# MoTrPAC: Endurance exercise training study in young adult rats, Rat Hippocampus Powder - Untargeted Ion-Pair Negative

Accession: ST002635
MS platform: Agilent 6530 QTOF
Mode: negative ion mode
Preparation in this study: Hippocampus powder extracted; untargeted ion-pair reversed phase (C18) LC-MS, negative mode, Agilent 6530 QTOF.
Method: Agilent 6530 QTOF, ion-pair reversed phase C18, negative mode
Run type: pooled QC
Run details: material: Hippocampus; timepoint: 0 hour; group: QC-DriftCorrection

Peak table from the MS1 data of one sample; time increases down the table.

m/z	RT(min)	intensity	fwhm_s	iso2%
1180.114	10.43	1.6e3	5	-
68.412	10.43	1.6e3	6	-
517.004	10.43	1.4e3	7	-
70.079	10.43	1.4e3	10	-
70.163	10.43	1.1e3	8	-
69.994	10.43	1.1e3	9	-
1191.659	10.45	3.5e3	17	-
790.168	10.45	2.5e3	7	-
605.109	10.45	2.3e3	5	-
823.156	10.45	1.8e3	6	-
1035.154	10.45	1.1e3	7	-
1013.180	10.46	3.0e3	5	-
404.012	10.46	1.2e3	4	-
766.158	10.48	5.5e3	5	-
1114.212	10.48	3.2e3	4	-
1136.193	10.48	3.0e3	3	-
743.028	10.48	1.2e3	8	-
810.121	10.50	5.1e3	5	-
587.098	10.50	4.2e3	6	17
191.020	10.50	2.4e3	6	-
832.104	10.51	3.2e3	6	-
709.093	10.51	2.2e3	8	-
693.190	10.51	1.8e3	6	-
1194.143	10.51	1.4e3	4	-
609.080	10.51	1.2e3	6	-
991.087	10.53	4.8e3	5	-
830.190	10.53	4.3e3	5	-
695.282	10.53	2.8e3	5	-
854.123	10.53	2.2e3	7	-
1013.062	10.53	2.2e3	6	-
671.206	10.53	1.2e3	5	-
795.261	10.55	5.5e3	5	-
509.141	10.55	5.3e3	5	-
1081.379	10.55	4.9e3	4	24
798.236	10.55	4.8e3	5	17
569.026	10.55	3.9e3	8	-
874.152	10.55	3.2e3	4	-
937.150	10.55	2.9e3	5	-
654.004	10.55	2.0e3	7	-
877.264	10.55	1.7e3	5	-
506.026	10.55	1.5e3	5	-
880.237	10.55	1.2e3	5	-
515.091	10.56	3.0e3	7	-
512.115	10.56	2.2e3	6	-
600.067	10.56	2.0e3	6	-
591.143	10.56	1.9e3	6	-
883.211	10.56	1.6e3	4	-
738.980	10.56	1.3e3	7	-
594.118	10.56	1.3e3	6	-
685.044	10.56	1.2e3	5	-
692.195	10.56	1.2e3	8	-
410.144	10.58	2.1e3	8	-
633.126	10.58	1.1e3	5	-
610.113	10.60	1.4e3	7	-
347.150	10.61	1.5e3	4	-
432.127	10.61	1.1e3	4	-
707.971	10.63	3.0e3	6	-
792.947	10.63	2.4e3	6	-
685.987	10.63	2.3e3	7	-
521.984	10.63	1.7e3	18	-
708.124	10.65	4.8e3	5	-
665.155	10.65	2.6e3	8	-
793.102	10.65	1.7e3	7	-
877.924	10.65	1.3e3	6	-
645.012	10.66	1.2e3	6	-
771.117	10.68	1.3e3	7	-
891.113	10.70	2.6e3	6	-
709.124	10.70	1.9e3	7	-
910.117	10.70	1.7e3	5	-
1035.173	10.71	3.7e3	6	22
828.114	10.71	2.9e3	6	-
1057.156	10.71	2.4e3	6	-
497.065	10.71	2.2e3	5	-
771.069	10.71	1.5e3	6	-
533.175	10.71	1.1e3	10	-
1061.066	10.71	1.1e3	4	-
869.125	10.73	2.3e3	7	-
976.087	10.73	1.5e3	7	-
463.115	10.73	1.4e3	5	-
891.108	10.75	3.1e3	6	-
621.037	10.75	3.0e3	10	-
1096.577	10.76	1.2e3	7	-
638.031	10.80	4.1e3	7	-
751.042	10.80	1.4e3	7	-
769.073	10.80	1.2e3	7	-
707.078	10.81	5.1e3	5	-
1006.163	10.81	5.0e3	4	-
1028.146	10.81	4.1e3	5	-
302.052	10.81	4.0e3	5	-
1050.129	10.81	2.6e3	5	-
1072.112	10.81	1.6e3	5	-
1170.109	10.81	1.4e3	4	-
419.987	10.81	1.4e3	4	-
1094.093	10.81	1.3e3	4	-
896.328	10.81	1.2e3	5	-
667.126	10.81	1.1e3	7	-
240.052	10.81	1.1e3	6	-
1192.088	10.83	3.7e3	6	-
755.075	10.83	3.0e3	6	-
729.060	10.83	2.5e3	6	-
432.126	10.83	1.7e3	6	-
427.022	10.83	1.1e3	10	-
871.022	10.85	5.7e3	7	9
342.044	10.85	3.2e3	7	-
893.003	10.85	2.8e3	8	-
827.056	10.85	1.4e3	6	-
1012.985	10.86	2.8e3	5	-
914.988	10.86	1.8e3	7	-
744.082	10.86	1.1e3	7	-
739.202	10.86	1.1e3	19	-
1034.966	10.88	3.3e3	7	19
612.948	10.88	2.3e3	7	-
1056.947	10.88	2.2e3	6	-
1078.932	10.88	1.3e3	5	-
634.929	10.90	1.6e3	8	-
719.906	10.90	1.3e3	4	-
587.980	10.90	1.1e3	11	-
549.953	10.91	2.0e3	9	-
768.182	10.93	1.4e3	7	-
674.028	10.96	2.2e3	6	-
663.049	11.04	1.5e3	6	-
462.192	11.13	1.1e3	13	-
132.924	11.21	2.5e3	33	-
84.991	11.21	1.9e3	9	-
379.297	11.21	1.1e3	6	-
178.977	11.23	2.4e3	9	-
945.133	11.23	1.8e3	7	36
115.921	11.23	1.7e3	20	-
194.989	11.23	1.5e3	14	-
377.191	11.23	1.4e3	16	-
1146.067	11.24	3.0e3	10	27
443.184	11.24	1.7e3	7	-
100.934	11.26	1.9e3	8	-
535.081	11.26	1.4e3	8	-
1168.050	11.26	1.3e3	9	-
112.986	11.28	3.5e3	8	-
1082.166	11.28	3.0e3	5	-
838.129	11.28	2.0e3	6	-
1082.670	11.28	1.7e3	5	-
226.994	11.28	1.7e3	11	-
1104.145	11.28	1.2e3	5	-
395.148	11.28	1.2e3	12	-
1127.096	11.29	1.7e3	8	74
1093.656	11.29	1.6e3	6	-
130.993	11.29	1.4e3	10	-
1131.100	11.29	1.2e3	7	-
59.014	11.34	2.5e3	19	-
999.314	11.34	1.5e3	7	-
908.040	11.36	1.6e3	7	-
886.059	11.36	1.5e3	5	-
892.066	11.36	1.4e3	6	-
930.025	11.36	1.4e3	6	-
1106.276	11.36	1.2e3	6	-
982.022	11.38	1.7e3	9	-
830.101	11.48	2.8e3	6	22
131.945	11.49	1.2e3	29	-
399.323	11.53	2.6e3	9	-
402.298	11.53	2.6e3	8	-
339.300	11.53	1.9e3	7	-
366.265	11.54	3.6e3	8	-
372.214	11.54	3.1e3	7	-
910.151	11.54	1.2e3	5	-
339.302	11.56	1.6e3	8	-
612.248	11.58	1.7e3	5	-
477.184	11.66	2.6e3	6	-
168.990	11.68	3.7e3	5	-
316.921	11.71	1.6e3	50	-
401.898	11.73	1.4e3	19	-
784.149	11.73	1.1e3	5	-
259.001	11.79	1.4e3	14	-
357.313	11.86	1.8e3	9	-
826.786	11.88	1.8e3	40	-
339.302	11.89	4.7e3	7	-
244.986	11.89	2.9e3	11	-
112.986	11.89	2.4e3	7	-
180.989	11.89	2.0e3	9	-
500.208	11.89	1.1e3	6	-
741.809	11.93	1.7e3	36	-
1166.697	11.94	1.6e3	40	-
509.190	11.94	1.4e3	7	-
1062.020	11.96	4.0e3	3	-
966.000	11.96	1.9e3	6	-
1081.719	11.99	1.8e3	24	-
911.764	11.99	1.7e3	37	-
343.261	12.03	1.3e3	9	-
656.831	12.06	2.1e3	27	-
996.742	12.06	2.0e3	32	-
486.876	12.06	1.4e3	44	-
432.271	12.11	3.0e3	8	-
571.854	12.11	1.8e3	16	-
836.151	12.13	1.1e3	6	-
1141.343	12.14	4.4e3	5	32
1163.324	12.14	2.0e3	6	47
387.026	12.21	1.6e3	4	-
551.033	12.21	1.4e3	6	-
469.029	12.23	1.9e3	6	-
669.012	12.24	1.6e3	6	-
587.004	12.24	1.5e3	12	-
389.240	12.24	1.4e3	13	-
629.994	12.24	1.3e3	9	-
262.975	12.24	1.2e3	4	-
463.014	12.26	3.0e3	20	-
669.007	12.26	1.3e3	16	-
547.990	12.26	1.3e3	18	-
671.982	12.26	1.2e3	15	-
589.978	12.28	1.5e3	20	-
507.975	12.28	1.4e3	24	-
539.001	12.28	1.3e3	8	-
662.989	12.28	1.2e3	14	-
465.987	12.29	1.8e3	12	-
580.988	12.29	1.7e3	8	-
381.010	12.29	1.7e3	19	-
430.329	12.29	1.5e3	7	-
703.003	12.29	1.3e3	10	-
545.016	12.31	2.4e3	13	-
627.018	12.31	1.7e3	14	-
217.003	12.31	1.5e3	7	-
422.997	12.31	1.3e3	11	-
541.196	12.31	1.2e3	14	-
427.355	12.31	1.2e3	7	-
276.991	12.33	1.4e3	6	-
505.002	12.38	1.8e3	19	-
587.007	12.38	1.8e3	28	-
225.926	12.44	3.1e3	20	-
414.261	12.46	3.1e3	6	-
132.924	12.51	1.9e3	18	-
1075.702	12.53	1.1e3	10	-
474.979	12.54	1.1e3	23	-
879.388	12.56	1.3e3	5	-
294.983	12.56	1.3e3	5	-
512.270	12.62	1.6e3	6	-
454.050	12.66	1.1e3	6	-
484.375	12.67	1.7e3	6	-
472.004	12.67	1.5e3	96	-
613.029	12.69	1.1e3	17	-
551.036	12.71	1.1e3	20	-
561.023	12.71	1.1e3	16	-
669.034	12.72	1.1e3	15	-
627.028	12.76	1.5e3	32	-
593.025	12.82	1.4e3	11	-
645.021	12.82	1.2e3	9	-
474.236	12.82	1.1e3	5	-
425.338	12.84	1.5e3	10	-
667.042	12.84	1.2e3	8	-
697.044	12.84	1.2e3	18	-
554.007	12.86	1.1e3	17	-
143.991	12.87	1.3e3	37	-
469.029	12.91	1.6e3	67	-
647.039	12.91	1.1e3	7	-
673.046	12.91	1.1e3	12	-
687.028	12.91	1.1e3	8	-
669.025	12.92	1.6e3	9	-
579.031	12.92	1.3e3	12	-
637.029	12.92	1.1e3	11	-
537.030	12.92	1.1e3	9	-
705.035	12.94	1.2e3	10	-
791.033	12.94	1.2e3	12	-
719.027	12.94	1.2e3	7	-
655.046	12.96	1.2e3	13	-
587.017	12.96	1.2e3	9	-
585.026	12.97	1.1e3	6	-
677.031	12.99	1.7e3	14	-
793.030	12.99	1.3e3	11	-
605.030	12.99	1.2e3	15	-
739.029	12.99	1.2e3	8	-
567.027	12.99	1.1e3	42	-
558.329	13.01	2.3e3	7	-
555.353	13.01	1.7e3	6	-
428.277	13.01	1.5e3	6	-
561.036	13.01	1.4e3	18	-
827.040	13.01	1.1e3	13	-
797.042	13.01	1.1e3	13	-
673.038	13.02	1.3e3	9	-
611.027	13.02	1.3e3	24	-
671.041	13.02	1.2e3	23	-
837.046	13.02	1.2e3	8	-
505.011	13.02	1.2e3	14	-
867.039	13.02	1.1e3	6	-
571.041	13.02	1.1e3	15	-
643.030	13.04	1.6e3	7	-
693.044	13.04	1.6e3	6	-
783.053	13.04	1.3e3	15	-
591.033	13.04	1.2e3	12	-
613.024	13.04	1.1e3	17	-
700.050	13.04	1.1e3	9	-
639.039	13.06	1.7e3	6	-
563.014	13.06	1.2e3	8	-
599.017	13.06	1.1e3	7	-
851.048	13.07	1.1e3	7	-
387.025	13.09	1.8e3	49	-
735.032	13.09	1.5e3	13	-
753.041	13.09	1.5e3	7	-
705.045	13.09	1.4e3	10	-
585.034	13.09	1.3e3	13	-
879.043	13.09	1.2e3	16	-
639.029	13.11	1.6e3	30	-
401.339	13.11	1.5e3	8	-
821.034	13.11	1.3e3	11	-
895.049	13.11	1.3e3	5	-
385.272	13.11	1.2e3	8	-
583.027	13.11	1.2e3	17	-
799.035	13.12	1.7e3	12	-
649.028	13.12	1.7e3	20	-
723.034	13.12	1.6e3	11	-
749.049	13.12	1.6e3	17	-
609.036	13.12	1.5e3	36	-
681.040	13.12	1.4e3	7	-
589.035	13.12	1.3e3	15	-
779.034	13.12	1.2e3	22	-
865.040	13.12	1.2e3	13	-
603.030	13.12	1.1e3	41	-
597.037	13.12	1.1e3	9	-
595.023	13.12	1.1e3	12	-
571.024	13.12	1.1e3	9	-
953.039	13.14	1.9e3	18	-
653.038	13.14	1.9e3	8	-
703.047	13.14	1.4e3	18	-
909.050	13.14	1.3e3	20	-
683.046	13.14	1.3e3	8	-
637.034	13.14	1.2e3	7	-
356.171	13.16	4.6e3	6	-
293.176	13.16	4.0e3	5	-
731.045	13.16	1.6e3	15	-
729.037	13.16	1.6e3	6	-
581.021	13.16	1.4e3	19	-
673.035	13.16	1.4e3	9	-
457.181	13.16	1.3e3	5	-
887.057	13.16	1.2e3	11	-
378.154	13.17	3.0e3	6	-
375.179	13.17	2.2e3	5	-
725.034	13.17	1.6e3	9	-
875.039	13.17	1.1e3	12	-
913.036	13.17	1.1e3	17	-
615.043	13.19	1.7e3	11	-
593.024	13.19	1.5e3	22	-
669.031	13.19	1.5e3	10	-
811.036	13.19	1.3e3	21	-
865.055	13.19	1.3e3	14	-
599.026	13.19	1.1e3	16	-
596.028	13.19	1.1e3	5	-
663.030	13.21	1.7e3	23	-
695.033	13.21	1.5e3	21	-
761.044	13.21	1.4e3	8	-
625.039	13.21	1.3e3	15	-
714.040	13.21	1.3e3	10	-
857.054	13.21	1.2e3	6	-
707.043	13.22	1.8e3	11	-
677.028	13.22	1.7e3	9	-
627.034	13.22	1.7e3	26	-
587.025	13.22	1.6e3	19	-
511.019	13.22	1.3e3	57	-
565.036	13.22	1.1e3	21	-
675.041	13.24	2.1e3	12	-
819.039	13.24	1.5e3	19	-
649.036	13.24	1.3e3	10	-
929.064	13.24	1.2e3	6	-
531.026	13.24	1.2e3	9	-
715.042	13.26	2.1e3	11	-
721.036	13.26	2.0e3	20	-
605.022	13.26	1.6e3	5	-
671.044	13.26	1.4e3	8	-
875.051	13.26	1.3e3	11	-
740.044	13.26	1.1e3	6	-
696.043	13.26	1.1e3	10	-
687.040	13.27	1.8e3	31	-
641.043	13.27	1.7e3	13	-
569.024	13.27	1.5e3	43	-
641.036	13.29	1.9e3	21	-
669.043	13.29	1.6e3	12	-
897.042	13.29	1.5e3	16	-
699.041	13.29	1.5e3	25	-
859.036	13.29	1.5e3	19	-
790.041	13.29	1.5e3	13	-
579.022	13.29	1.3e3	29	-
931.058	13.29	1.2e3	5	-
889.048	13.29	1.2e3	13	-
754.050	13.29	1.2e3	10	-
545.021	13.29	1.1e3	9	-
693.034	13.31	1.9e3	15	-
717.049	13.31	1.9e3	7	-
905.044	13.31	1.4e3	17	-
650.025	13.31	1.3e3	9	-
653.042	13.32	1.8e3	10	-
667.026	13.32	1.8e3	8	-
663.041	13.32	1.5e3	11	-
601.025	13.32	1.5e3	35	-
760.037	13.32	1.3e3	19	-
100.934	13.32	1.3e3	19	-
826.030	13.32	1.3e3	11	-
621.031	13.32	1.3e3	12	-
923.055	13.32	1.2e3	34	-
820.044	13.32	1.2e3	9	-
785.042	13.34	2.1e3	27	-
803.039	13.34	2.0e3	21	-
655.039	13.34	2.0e3	24	-
731.038	13.34	1.7e3	9	-
611.035	13.34	1.6e3	28	-
919.048	13.34	1.5e3	26	-
563.024	13.34	1.2e3	26	-
752.039	13.34	1.1e3	11	-
